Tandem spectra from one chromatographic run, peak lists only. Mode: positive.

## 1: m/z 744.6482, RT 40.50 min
183.9960 (100), 311.2977 (47), 405.3643 (57), 406.1967 (52), 431.2968 (37), 432.3613 (50), 433.4119 (50), 434.4329 (58), 459.2502 (75), 460.3118 (85), 659.5239 (51), 685.6193 (28), 726.8767 (28), 727.7397 (26)

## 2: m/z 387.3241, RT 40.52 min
173.0426 (10), 187.0788 (2), 201.0562 (100), 201.9513 (2), 203.0570 (1), 217.1166 (4), 219.0643 (10), 243.1569 (6), 331.2335 (2), 368.4076 (2), 369.3147 (7), 370.3265 (1)

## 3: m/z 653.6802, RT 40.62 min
326.3758 (54), 327.3219 (100), 328.3520 (69), 533.5598 (3), 541.1965 (3), 569.2856 (4), 577.8125 (2), 579.5149 (3), 593.4091 (3), 594.3378 (3), 597.4199 (2), 598.3553 (3), 635.6266 (11), 636.5665 (14)

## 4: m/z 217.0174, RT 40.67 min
115.1283 (9), 133.1373 (11), 147.0755 (9), 155.0776 (48), 157.0326 (100), 157.9755 (12), 161.1893 (11), 173.0625 (70), 175.1028 (11), 176.0508 (8), 189.2321 (15), 198.1807 (11), 199.2108 (39), 200.1758 (9)

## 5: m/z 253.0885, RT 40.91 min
58.9491 (23), 138.0658 (13), 151.1210 (6), 169.0515 (9), 178.1320 (5), 192.9785 (30), 194.0753 (5), 195.0692 (48), 196.1998 (12), 207.2386 (12), 210.9856 (44), 217.1866 (20), 235.0994 (100), 236.2368 (20)

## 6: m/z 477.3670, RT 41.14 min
123.0795 (3), 363.3857 (3), 375.4361 (3), 393.1972 (4), 417.3164 (12), 418.2538 (4), 419.3788 (7), 421.3968 (9), 432.4804 (4), 435.3396 (4), 445.4603 (4), 459.4527 (100), 460.3794 (17), 461.2769 (3)

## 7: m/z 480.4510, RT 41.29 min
140.0958 (10), 395.2408 (7), 396.0801 (7), 417.3570 (7), 420.4742 (14), 421.4722 (8), 422.4868 (6), 423.2790 (6), 435.3813 (24), 445.4636 (9), 461.4398 (12), 462.4665 (100), 463.4387 (55), 464.2628 (6)

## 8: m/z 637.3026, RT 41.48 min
128.9531 (1), 147.1169 (3), 184.0733 (15), 185.0775 (2), 239.0471 (3), 295.1108 (2), 337.0239 (19), 393.0864 (28), 469.1171 (9), 497.2834 (2), 525.1799 (55), 581.2428 (100)

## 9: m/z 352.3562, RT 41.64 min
97.0870 (10), 111.1009 (15), 142.0615 (22), 184.1278 (11), 198.2482 (12), 212.1983 (15), 226.1964 (20), 240.2067 (23), 254.2634 (27), 282.2619 (15), 296.3504 (13), 317.3573 (39), 334.1853 (50), 335.3225 (100)

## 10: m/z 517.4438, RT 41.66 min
363.3656 (21), 403.4100 (2), 405.3995 (100), 406.4775 (3), 431.5007 (2), 445.5055 (6), 446.4740 (2), 457.3731 (3), 459.4646 (3), 461.4018 (4), 487.5182 (3), 499.5215 (18), 500.5330 (7), 502.5051 (11)

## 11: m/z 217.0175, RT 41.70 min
115.0845 (9), 129.0894 (8), 133.1035 (6), 134.9898 (5), 147.1032 (19), 155.1479 (42), 156.1049 (8), 157.1038 (100), 159.1152 (6), 173.0634 (68), 175.1024 (14), 175.9987 (5), 185.0578 (6), 199.0947 (49)

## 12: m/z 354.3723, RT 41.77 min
97.0891 (4), 102.9877 (100), 175.0171 (59), 255.0772 (4), 276.1838 (3), 284.2604 (42), 295.3029 (9), 318.2784 (6), 319.3046 (6), 322.3719 (14), 326.3566 (7), 335.3378 (4), 336.2862 (41), 337.3201 (48)

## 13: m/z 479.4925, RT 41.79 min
140.0194 (100), 141.0832 (3), 405.4057 (12), 406.3352 (2), 407.3664 (3), 419.3435 (3), 420.4134 (2), 421.4442 (2), 433.3223 (4), 434.3468 (17), 443.3722 (2), 460.4873 (4), 461.4327 (27), 462.4466 (6)

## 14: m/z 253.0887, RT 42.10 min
59.0812 (17), 121.0661 (5), 123.0965 (7), 138.0570 (11), 151.0693 (9), 169.1889 (7), 178.1440 (5), 193.0230 (33), 195.0103 (48), 196.1411 (19), 211.0187 (56), 217.1826 (13), 235.1860 (100), 236.2847 (10)

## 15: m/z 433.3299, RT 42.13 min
83.0793 (2), 85.0687 (53), 99.0488 (25), 127.0521 (80), 141.0662 (90), 148.9698 (14), 166.9683 (3), 275.0816 (87), 286.8974 (2), 289.1175 (100), 293.1891 (31), 307.2119 (35), 321.0518 (2), 323.0311 (1)

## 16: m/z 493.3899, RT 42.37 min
327.3080 (11), 349.3246 (38), 403.4340 (7), 409.0634 (5), 420.5108 (10), 433.4432 (30), 434.4384 (6), 437.2679 (22), 438.2949 (6), 457.4475 (12), 474.2787 (7), 475.4689 (100), 476.4494 (22), 482.3978 (11)

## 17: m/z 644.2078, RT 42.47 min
223.1983 (10), 355.2012 (29), 357.1218 (38), 371.1490 (21), 372.1441 (18), 373.1589 (38), 447.2609 (24), 586.5546 (15), 594.0659 (12), 595.2542 (100), 609.4879 (18), 625.7036 (17), 626.5975 (38), 627.6399 (22)

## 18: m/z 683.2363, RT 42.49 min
264.3266 (100), 265.3327 (22), 364.3190 (45), 503.6075 (90), 520.6806 (73), 585.5954 (33), 624.5215 (24), 625.4225 (56), 629.2513 (23), 638.6645 (22), 652.4345 (26), 664.8370 (38), 665.5860 (79), 666.6022 (83)

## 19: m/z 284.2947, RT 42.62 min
95.0781 (3), 149.1163 (4), 150.0565 (3), 171.1295 (4), 185.1791 (3), 192.1687 (3), 213.2152 (3), 227.1982 (4), 247.2173 (7), 248.2303 (56), 249.2668 (40), 265.3136 (4), 266.2661 (100), 267.2545 (84)

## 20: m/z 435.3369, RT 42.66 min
85.0513 (28), 127.0280 (35), 128.0576 (27), 141.0814 (33), 142.0508 (27), 171.1198 (17), 276.1591 (29), 277.1331 (37), 290.2256 (30), 291.2110 (39), 323.0803 (17), 377.3913 (45), 417.4593 (100), 418.4419 (25)

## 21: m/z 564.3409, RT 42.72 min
219.1743 (100), 260.1643 (29), 303.1703 (1), 346.1760 (22)

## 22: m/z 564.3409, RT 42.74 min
219.1522 (10), 260.1559 (16), 346.2186 (100), 528.5734 (1), 545.6046 (2), 546.5677 (6), 547.4949 (6)

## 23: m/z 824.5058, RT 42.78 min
368.1970 (19), 369.1693 (27), 370.1769 (13), 383.1931 (9), 386.1872 (14), 387.1564 (9), 586.3588 (22), 587.3802 (76), 588.3456 (100), 605.4430 (31), 606.3848 (34), 767.5814 (10), 768.5040 (59), 806.6605 (17)

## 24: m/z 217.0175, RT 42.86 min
111.0273 (14), 115.0826 (5), 147.1539 (10), 155.0950 (46), 156.1337 (4), 157.1353 (100), 158.0255 (6), 161.2112 (19), 173.1344 (70), 174.0643 (3), 176.0236 (12), 189.1814 (5), 199.1083 (69), 200.1071 (7)

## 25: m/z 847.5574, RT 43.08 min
113.0131 (4), 128.9535 (3), 163.1122 (8), 189.0554 (3), 203.0693 (3), 205.1588 (24), 219.1745 (100), 334.1774 (4), 336.9612 (3), 344.1402 (3), 552.3416 (15), 662.6041 (3), 770.5111 (6), 779.8555 (3)

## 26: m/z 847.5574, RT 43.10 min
219.1815 (22), 468.2711 (5), 552.4203 (71), 580.4388 (4), 606.3071 (4), 630.2821 (4), 648.6185 (4), 661.6517 (5), 662.6255 (62), 718.4522 (5), 770.5125 (100), 798.3461 (9), 812.5802 (5), 829.3450 (9)

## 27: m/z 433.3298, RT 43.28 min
85.0436 (44), 99.0585 (20), 127.0556 (64), 141.0581 (74), 148.9619 (28), 167.0751 (3), 275.0848 (100), 289.1086 (86), 293.1453 (22), 307.1596 (26), 320.9305 (4), 323.0561 (2), 373.3961 (2), 415.4008 (6)

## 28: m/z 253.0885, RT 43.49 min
59.0329 (21), 137.1502 (8), 138.1692 (7), 139.0721 (6), 169.1075 (10), 177.0675 (6), 179.1615 (6), 193.0686 (38), 195.0505 (60), 196.2039 (25), 211.0604 (46), 217.2216 (14), 235.1850 (100), 236.2003 (14)

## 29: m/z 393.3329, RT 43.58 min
151.1044 (5), 165.1746 (7), 179.2043 (5), 239.1619 (5), 249.2946 (8), 267.2846 (8), 281.2196 (8), 291.3004 (6), 295.3441 (8), 309.3848 (9), 339.3181 (16), 357.4018 (14), 375.3428 (100), 376.4467 (24)

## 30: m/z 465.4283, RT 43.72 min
111.0938 (5), 125.0326 (5), 281.1895 (4), 283.2078 (7), 295.3009 (4), 297.2683 (6), 309.3031 (6), 311.2279 (4), 357.3719 (9), 375.3765 (98), 391.3867 (6), 393.3334 (100), 411.3557 (36), 447.4449 (17)

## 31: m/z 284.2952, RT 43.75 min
136.1213 (2), 143.1797 (2), 150.0783 (2), 151.0854 (3), 164.1248 (3), 178.1794 (3), 214.1575 (3), 227.1836 (2), 228.2069 (3), 247.2609 (6), 248.2129 (21), 249.2085 (56), 266.2387 (47), 267.2162 (100)

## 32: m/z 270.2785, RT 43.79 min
88.0268 (8), 97.0601 (5), 112.1473 (7), 123.1140 (5), 124.0524 (4), 128.8347 (4), 134.9712 (5), 206.9580 (13), 210.1190 (8), 212.1387 (7), 234.2137 (22), 235.2018 (24), 252.2035 (64), 253.1665 (100)

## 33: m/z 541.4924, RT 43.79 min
127.0294 (4), 128.9532 (14), 135.9299 (5), 177.1203 (5), 274.9787 (6), 297.2225 (5), 367.8216 (6), 395.4027 (7), 429.2576 (27), 447.3012 (5), 483.3839 (9), 485.3180 (100)

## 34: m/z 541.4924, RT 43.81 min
335.3340 (4), 383.2917 (4), 443.4997 (5), 467.3515 (9), 481.4377 (14), 482.3922 (4), 483.3888 (13), 485.3237 (100), 486.3465 (6), 496.9944 (7), 505.4052 (4), 509.4898 (7), 523.3687 (47), 524.3786 (19)

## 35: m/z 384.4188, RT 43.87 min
103.0282 (3), 156.1825 (6), 175.0475 (3), 184.2006 (6), 212.2262 (100), 213.2522 (2), 216.2329 (6), 240.2730 (7), 282.3351 (2), 296.3380 (2), 324.3828 (4), 337.3344 (2), 366.4515 (90), 367.3932 (7)

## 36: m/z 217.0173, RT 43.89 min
111.0881 (4), 114.0820 (7), 115.0305 (11), 147.0894 (8), 149.1003 (5), 155.0538 (58), 157.0381 (100), 157.9283 (7), 161.2025 (6), 173.0730 (55), 175.0590 (10), 189.1761 (17), 199.1270 (40), 200.0962 (4)

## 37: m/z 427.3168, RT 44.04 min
128.9340 (18), 185.0565 (20), 217.0753 (11), 259.1437 (14), 269.1400 (67), 287.1908 (16), 315.2097 (14), 355.3451 (14), 367.0636 (16), 391.3964 (8), 408.3243 (16), 409.3583 (100), 410.4076 (14), 427.3108 (37)

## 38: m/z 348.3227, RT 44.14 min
135.0922 (10), 163.1177 (7), 166.0623 (7), 190.0424 (10), 232.1400 (7), 247.0539 (9), 259.2645 (6), 303.3580 (7), 305.0231 (7), 306.2112 (6), 320.3475 (8), 330.1555 (100), 331.2188 (13), 339.3876 (6)

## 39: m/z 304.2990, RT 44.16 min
146.1668 (8), 163.0643 (11), 215.1599 (12), 219.0637 (17), 232.1311 (12), 246.8705 (23), 249.1467 (15), 251.0038 (10), 269.3318 (14), 283.7295 (15), 286.2735 (77), 287.2438 (100), 287.9315 (8), 294.9436 (13)

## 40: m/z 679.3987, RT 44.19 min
104.1122 (5), 137.9326 (4), 184.0733 (73), 185.0777 (15), 186.0786 (16), 272.7665 (5), 399.3352 (4), 415.1833 (8), 421.1702 (6), 532.1178 (4), 552.3340 (5), 621.3465 (100), 626.6501 (5), 662.4981 (5)

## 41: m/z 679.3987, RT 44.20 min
184.1274 (5), 185.0315 (4), 186.0553 (3), 262.7477 (2), 340.3206 (18), 469.2411 (2), 537.2142 (3), 563.5411 (2), 619.6484 (4), 621.4329 (100), 623.5352 (9), 660.5722 (5), 661.5845 (14), 662.5829 (11)

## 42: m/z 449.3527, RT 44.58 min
85.0319 (44), 86.0310 (18), 99.0236 (24), 141.0630 (71), 142.0601 (56), 143.0260 (15), 149.0663 (11), 289.1063 (20), 290.1684 (51), 291.1490 (41), 307.1897 (27), 308.1681 (74), 309.1894 (100), 431.4057 (71)

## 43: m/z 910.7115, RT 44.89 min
546.2756 (24), 650.5798 (100), 768.6219 (24), 791.7364 (23), 809.7354 (21), 823.6472 (55), 825.0685 (38), 826.6099 (69), 850.3517 (26), 851.9606 (24), 867.9196 (31), 880.2285 (43), 892.6958 (74), 893.6650 (64)

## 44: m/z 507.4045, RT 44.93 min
225.0519 (6), 253.2073 (5), 433.4814 (6), 435.4295 (5), 447.5096 (7), 448.3846 (4), 449.4376 (6), 451.3412 (4), 461.5614 (5), 471.6513 (11), 488.6656 (7), 489.5062 (100), 490.5035 (20)

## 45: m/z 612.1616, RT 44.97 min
147.0657 (32), 149.0450 (100), 167.0553 (11), 221.0848 (15), 223.0638 (27), 281.0515 (46), 285.0096 (6), 299.0617 (32), 341.0181 (12), 355.0695 (47), 400.9842 (38), 418.9950 (12), 458.9736 (7), 475.0028 (25)

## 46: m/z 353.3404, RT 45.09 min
95.0854 (12), 97.1010 (10), 103.0752 (3), 109.1011 (11), 111.1168 (7), 123.1168 (7), 135.1170 (3), 137.1326 (4), 139.1121 (3), 149.1327 (3), 263.2732 (3), 281.2838 (10), 299.2944 (93), 353.3383 (100)

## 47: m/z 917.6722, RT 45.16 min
469.3353 (61), 470.3300 (100), 471.3199 (60), 831.5945 (2), 899.7247 (2)

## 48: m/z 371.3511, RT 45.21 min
116.9680 (11), 118.9837 (1), 159.0152 (3), 161.0312 (1), 171.1174 (1), 192.8982 (2), 195.0362 (100), 196.0393 (1), 252.9557 (2), 268.9499 (7), 295.0024 (1), 310.9969 (9), 329.0076 (10), 353.0438 (4)

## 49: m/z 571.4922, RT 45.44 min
272.8812 (3), 292.3149 (4), 431.1712 (14), 432.1523 (2), 459.3253 (3), 481.5587 (3), 515.3528 (24), 516.4553 (3), 536.5146 (2), 552.7018 (4), 553.5554 (100), 554.4808 (12), 555.1516 (3), 562.8746 (2)

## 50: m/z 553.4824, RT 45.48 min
409.4380 (8), 427.4047 (3), 463.4753 (15), 481.4903 (100), 534.6920 (1), 535.5287 (38), 536.5263 (2)

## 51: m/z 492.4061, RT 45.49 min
95.0857 (13), 138.1283 (10), 157.8846 (8), 164.0181 (11), 185.0129 (11), 208.0583 (10), 216.0211 (9), 270.2431 (30), 277.0098 (11), 353.3742 (9), 366.4171 (9), 407.3044 (11), 475.3980 (10), 492.4076 (100)

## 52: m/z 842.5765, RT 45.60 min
184.0000 (33), 485.4597 (47), 518.6139 (22), 657.6844 (45), 723.5078 (25), 757.5776 (22), 768.6702 (27), 781.5257 (21), 782.6880 (73), 784.6929 (36), 821.1065 (32), 823.6800 (29), 824.8119 (100), 825.5886 (25)

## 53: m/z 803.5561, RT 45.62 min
203.0854 (7), 204.1559 (5), 219.1393 (100), 220.1095 (80), 221.0972 (19), 505.2684 (2), 560.5986 (1), 561.3843 (2), 562.2457 (2), 729.4565 (4), 730.5162 (8), 784.7903 (2), 785.8032 (12), 786.5703 (25)

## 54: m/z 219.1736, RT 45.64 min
111.1216 (1), 135.0341 (13), 140.8875 (1), 149.1384 (12), 159.0569 (5), 161.0691 (3), 162.0917 (3), 163.1160 (5), 173.1495 (3), 177.1191 (5), 191.1325 (5), 201.1492 (18), 202.1558 (6), 203.0842 (100)

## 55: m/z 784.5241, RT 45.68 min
120.9665 (6), 146.9814 (4), 184.0734 (100), 219.1745 (26), 220.1779 (11), 260.1636 (5), 313.2720 (4), 326.2778 (6), 339.2881 (5), 340.2937 (5), 347.1810 (6), 459.2480 (4), 599.5020 (4), 601.5076 (5)

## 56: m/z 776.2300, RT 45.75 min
149.0448 (16), 184.0734 (83), 185.0771 (6), 223.0639 (23), 225.0434 (9), 266.9990 (16), 281.0513 (39), 285.0093 (27), 299.0619 (24), 341.0181 (38), 355.0701 (100), 359.0285 (25), 415.0377 (5), 429.0889 (10)

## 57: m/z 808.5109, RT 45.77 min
152.0070 (100), 153.0109 (8), 219.1748 (69), 220.1782 (36), 221.1813 (4), 241.1568 (50), 242.1602 (27), 370.1744 (95), 371.1773 (71), 372.1798 (11), 588.3420 (15), 589.3446 (37), 590.3482 (11), 808.5149 (47)

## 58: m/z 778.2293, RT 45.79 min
149.0449 (8), 184.0734 (100), 223.0643 (11), 281.0519 (14), 283.0485 (7), 285.0099 (12), 299.0611 (8), 341.0178 (11), 343.0146 (11), 355.0701 (33), 356.0703 (15), 357.0674 (28), 359.0293 (8), 361.0267 (7)

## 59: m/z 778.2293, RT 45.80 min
281.0289 (22), 355.0791 (18), 357.0718 (15), 371.1166 (20), 373.1310 (22), 429.1000 (16), 431.1129 (32), 445.1581 (16), 447.1340 (23), 503.1323 (24), 504.1779 (20), 505.1370 (58), 742.5427 (24), 743.2443 (100)

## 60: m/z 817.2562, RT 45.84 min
183.9766 (23), 220.0991 (24), 353.2499 (9), 461.3184 (63), 463.2775 (52), 520.7607 (10), 543.3847 (8), 645.5780 (9), 705.1981 (9), 757.9016 (42), 758.8304 (14), 798.7488 (57), 799.7832 (100), 800.7353 (27)

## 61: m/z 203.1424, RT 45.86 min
119.1165 (10), 121.1386 (23), 123.0421 (11), 144.0788 (10), 145.1432 (12), 147.1326 (16), 159.1169 (14), 161.1382 (100), 185.2138 (90), 186.1322 (9), 187.1136 (10), 193.0696 (16), 194.0382 (12), 195.0568 (12)

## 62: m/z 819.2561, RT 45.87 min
459.3484 (48), 461.3965 (32), 462.2437 (30), 463.3707 (53), 481.3091 (83), 507.2549 (74), 616.6171 (31), 634.5836 (87), 647.7912 (27), 759.6318 (91), 761.5208 (33), 773.8433 (41), 801.0455 (34), 801.7146 (100)

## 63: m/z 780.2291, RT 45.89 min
227.1284 (72), 255.1627 (100), 282.9696 (9), 299.0648 (6), 357.0421 (8), 373.0370 (12), 431.0786 (10), 433.0808 (6), 447.0839 (8), 449.1065 (6), 505.1089 (17), 506.1321 (10), 507.1074 (19), 745.0922 (61)

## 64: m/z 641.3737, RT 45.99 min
194.9972 (80), 267.2925 (15), 421.4008 (10), 435.4466 (10), 445.4072 (13), 469.3704 (26), 509.5370 (14), 517.6163 (42), 540.8878 (15), 581.5391 (31), 583.4783 (11), 623.5108 (100), 624.5963 (98), 633.4308 (10)

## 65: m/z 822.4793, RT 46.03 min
386.1837 (23), 459.3168 (7), 460.3253 (8), 483.3138 (9), 484.3512 (16), 604.3641 (100), 623.6210 (11), 762.6846 (6), 763.5889 (10), 766.4065 (13), 779.6664 (5), 803.8646 (6), 804.7375 (14), 807.2012 (6)

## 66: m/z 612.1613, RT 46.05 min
135.0809 (6), 179.1074 (3), 207.0305 (2), 221.0842 (2), 223.0638 (18), 225.0431 (2), 244.7914 (2), 281.0515 (18), 285.0117 (2), 299.0618 (14), 311.2946 (100), 355.0697 (31), 357.0695 (5), 376.2603 (3)

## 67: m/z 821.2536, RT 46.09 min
385.2856 (18), 459.3054 (73), 483.3232 (100), 506.5421 (21), 509.2802 (26), 603.5049 (14), 627.0027 (86), 649.6053 (25), 723.7391 (28), 761.7120 (33), 762.5988 (17), 802.7491 (17), 803.6841 (67), 805.1985 (19)

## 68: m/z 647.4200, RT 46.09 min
479.2354 (10), 535.2977 (69), 591.3597 (100), 647.4230 (66)

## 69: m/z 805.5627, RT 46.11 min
219.0868 (3), 220.0778 (1), 241.0816 (11), 370.1413 (62), 588.3805 (100)

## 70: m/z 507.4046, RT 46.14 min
252.9536 (4), 419.4104 (3), 435.4203 (4), 447.4681 (12), 448.2972 (3), 449.2722 (4), 450.0521 (5), 451.5434 (3), 460.4107 (4), 461.5195 (3), 475.4594 (3), 488.6964 (7), 489.4860 (100), 490.5261 (25)

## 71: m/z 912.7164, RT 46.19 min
588.4389 (16), 632.3255 (96), 652.5952 (100), 693.4158 (16), 726.5787 (15), 791.8466 (23), 792.6667 (74), 793.6431 (27), 825.6863 (33), 827.4676 (30), 828.5613 (35), 853.4822 (35), 854.7047 (26), 894.8022 (50)

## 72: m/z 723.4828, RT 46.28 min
267.2476 (2), 359.2625 (8), 360.2586 (6), 362.2767 (4), 364.2623 (25), 365.2606 (21), 540.5252 (5), 582.5499 (3), 599.5771 (3), 647.4774 (34), 664.4892 (100), 665.2598 (2), 705.5569 (11), 706.5321 (3)

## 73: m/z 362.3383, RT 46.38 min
138.0568 (7), 215.2375 (9), 221.2325 (8), 236.1857 (8), 270.2549 (9), 278.7678 (13), 302.2701 (18), 304.2329 (21), 306.2856 (15), 307.1780 (14), 329.3260 (8), 344.3213 (100), 345.1864 (16), 353.0854 (9)

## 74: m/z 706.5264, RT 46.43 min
184.0202 (100), 185.0051 (25), 186.0238 (11), 259.1158 (2), 469.4637 (2), 470.3997 (3), 688.6640 (2)

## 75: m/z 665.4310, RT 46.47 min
217.0172 (2), 439.2032 (5), 441.1830 (4), 471.3353 (4), 479.2357 (13), 495.2632 (7), 497.2439 (38), 535.2975 (42), 540.4727 (3), 541.4775 (6), 553.3059 (23), 591.3596 (66), 609.3689 (6), 647.4227 (100)

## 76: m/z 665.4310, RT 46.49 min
471.5117 (1), 541.5895 (1), 553.3940 (4), 591.4761 (15), 609.4375 (34), 647.5394 (100)

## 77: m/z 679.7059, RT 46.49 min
125.0000 (2), 184.0734 (100), 185.0770 (17), 340.3577 (15)

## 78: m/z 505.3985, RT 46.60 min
121.0491 (10), 249.1655 (12), 283.0716 (14), 305.2457 (7), 393.4347 (10), 407.3796 (8), 419.8883 (8), 433.3326 (7), 445.4404 (16), 469.4456 (6), 477.4126 (8), 486.4992 (15), 487.5263 (100), 488.3917 (41)

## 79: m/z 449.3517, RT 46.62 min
86.1226 (14), 99.0375 (27), 141.0423 (75), 142.0392 (70), 143.1015 (22), 148.9702 (12), 149.9708 (14), 289.1711 (37), 290.1449 (93), 291.1333 (100), 308.2109 (23), 309.1937 (25), 391.4201 (11), 431.4331 (35)

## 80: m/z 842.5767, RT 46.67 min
393.0941 (22), 463.3690 (31), 487.3760 (41), 643.7711 (19), 657.6803 (66), 726.7714 (23), 741.5689 (100), 780.7966 (24), 782.9048 (47), 784.9771 (21), 800.6931 (22), 824.0674 (38), 824.7793 (46), 825.7040 (37)

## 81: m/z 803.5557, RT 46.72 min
183.9676 (5), 203.0258 (7), 204.1159 (5), 219.0853 (100), 220.1219 (84), 221.1071 (18), 604.6773 (3), 717.5796 (4), 729.4657 (5), 730.5079 (11), 743.6069 (4), 784.7266 (4), 785.8577 (14), 786.6549 (30)

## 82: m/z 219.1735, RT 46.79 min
121.1604 (9), 123.1082 (33), 135.1061 (44), 145.1496 (14), 156.0230 (12), 159.0124 (38), 161.1384 (20), 163.1987 (83), 175.1157 (14), 177.1417 (33), 191.1908 (23), 201.1308 (79), 202.2548 (29), 203.1990 (100)

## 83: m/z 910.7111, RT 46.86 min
283.1805 (48), 649.4218 (59), 650.6869 (100), 726.8148 (83), 792.0799 (55), 823.7906 (42), 826.6832 (65), 851.7945 (42), 852.6659 (60), 866.8972 (67), 867.5988 (89), 879.9601 (45), 892.8167 (84), 894.0059 (68)

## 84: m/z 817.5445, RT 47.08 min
163.1119 (5), 184.0734 (7), 198.9744 (59), 216.9849 (5), 219.1745 (100), 308.1251 (3), 325.2118 (4), 463.2223 (2), 513.2561 (2), 515.2741 (6), 535.2407 (3), 537.2568 (7), 743.4562 (3), 799.4857 (2)

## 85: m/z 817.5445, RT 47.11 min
178.9925 (3), 198.8377 (16), 203.0906 (7), 219.0780 (100), 526.2755 (9), 535.5049 (3), 537.2867 (4), 576.2709 (14), 632.2791 (15), 688.3145 (30), 743.1821 (7), 744.3914 (63), 799.5060 (6), 800.6732 (3)

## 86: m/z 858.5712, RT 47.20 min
184.0734 (100), 185.0752 (5), 190.9707 (4), 207.9982 (15), 283.0199 (21), 431.9487 (4), 488.4338 (4), 617.4602 (5), 675.5406 (6), 716.0142 (4), 721.4419 (4), 799.5355 (5), 838.3490 (4), 849.9908 (3)

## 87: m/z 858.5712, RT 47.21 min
184.0295 (28), 283.1228 (36), 598.6060 (45), 659.6740 (45), 673.5459 (93), 688.7790 (18), 738.5902 (20), 771.5673 (54), 784.4012 (20), 799.6088 (42), 800.6439 (43), 839.9111 (36), 840.6376 (100), 841.6878 (34)

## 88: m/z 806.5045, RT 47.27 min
152.0068 (5), 184.0735 (12), 185.0772 (1), 199.1693 (1), 219.1745 (4), 241.1565 (4), 309.2789 (1), 370.1739 (21), 588.3411 (16), 806.5079 (100)

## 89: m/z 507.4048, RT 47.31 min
125.1205 (32), 207.1518 (100), 253.2335 (18), 300.3653 (45), 327.3347 (95), 434.5189 (16), 447.4873 (58), 448.7023 (23), 449.5122 (17), 451.4640 (30), 461.4246 (51), 462.5403 (32), 471.4332 (45), 490.5327 (45)

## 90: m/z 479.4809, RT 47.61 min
109.0053 (18), 111.0514 (17), 123.0146 (16), 125.0295 (20), 137.0459 (13), 151.0806 (25), 165.0782 (13), 179.1172 (12), 193.1421 (22), 389.4226 (89), 407.4046 (100), 425.3699 (31), 443.4958 (17), 461.4900 (30)

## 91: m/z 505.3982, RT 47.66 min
123.1329 (6), 250.7263 (10), 317.2914 (7), 364.0659 (6), 407.3776 (9), 411.4429 (5), 416.8670 (7), 447.5331 (6), 449.5179 (7), 460.6808 (6), 486.8034 (22), 487.5238 (100), 488.5091 (51), 497.4159 (12)

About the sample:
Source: Homo sapiens
Acquired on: LTQ Orbitrap Velos
Sample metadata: material: Calu-3 2B4 cells; method: lipidomics, positive mode; time: 18 hours; treatment: MERS-CoV delta4b mutant infection
Study: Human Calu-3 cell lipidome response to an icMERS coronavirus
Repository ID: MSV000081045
